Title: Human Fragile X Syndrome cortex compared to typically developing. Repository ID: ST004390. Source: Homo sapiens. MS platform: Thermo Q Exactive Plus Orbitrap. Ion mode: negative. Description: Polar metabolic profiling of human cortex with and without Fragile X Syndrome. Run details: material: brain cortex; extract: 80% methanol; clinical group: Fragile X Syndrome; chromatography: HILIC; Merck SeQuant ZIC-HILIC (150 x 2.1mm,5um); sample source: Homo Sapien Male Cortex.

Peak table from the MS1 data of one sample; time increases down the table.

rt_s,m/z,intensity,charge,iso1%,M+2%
2,225.089,1.9e5,-,-,-
2,237.089,1.4e5,1,10,-
2,228.089,1.2e5,-,-,-
2,239.105,1.1e5,-,-,-
2,243.100,9.6e4,-,-,-
2,224.094,9.4e4,-,-,-
2,241.084,9.1e4,-,-,-
2,227.105,9.1e4,-,-,-
2,230.104,8.6e4,-,-,-
2,226.073,7.9e4,-,-,-
2,223.073,7.5e4,-,-,-
2,242.105,7.4e4,-,-,-
2,255.100,6.8e4,-,-,-
2,232.084,6.7e4,-,-,-
2,251.105,6.5e4,-,-,-
2,266.116,6.2e4,-,-,-
2,240.089,5.6e4,-,-,-
2,252.100,5.1e4,-,-,-
2,264.101,3.4e4,-,-,-
7,134.894,2.9e4,-,-,-
11,159.102,4.1e4,-,-,-
12,150.066,1.7e5,-,-,-
12,243.100,3.9e4,-,-,-
12,99.925,3.8e4,-,-,-
12,151.062,2.9e4,-,-,-
14,130.040,2.6e5,1,9,-
14,210.078,6.6e4,-,-,-
14,159.030,4.4e4,-,-,-
14,162.078,3.8e4,-,-,-
14,228.089,3.7e4,-,-,-
14,146.054,3.6e4,-,-,-
14,188.057,3.5e4,-,-,-
14,160.062,3.3e4,-,-,-
14,133.991,2.9e4,-,-,-
15,115.075,2.0e5,-,-,-
17,150.066,1.5e5,-,-,-
17,113.034,3.2e4,-,-,-
17,112.039,2.9e4,-,-,-
18,88.039,2.2e5,-,-,-
18,118.926,3.8e4,-,-,-
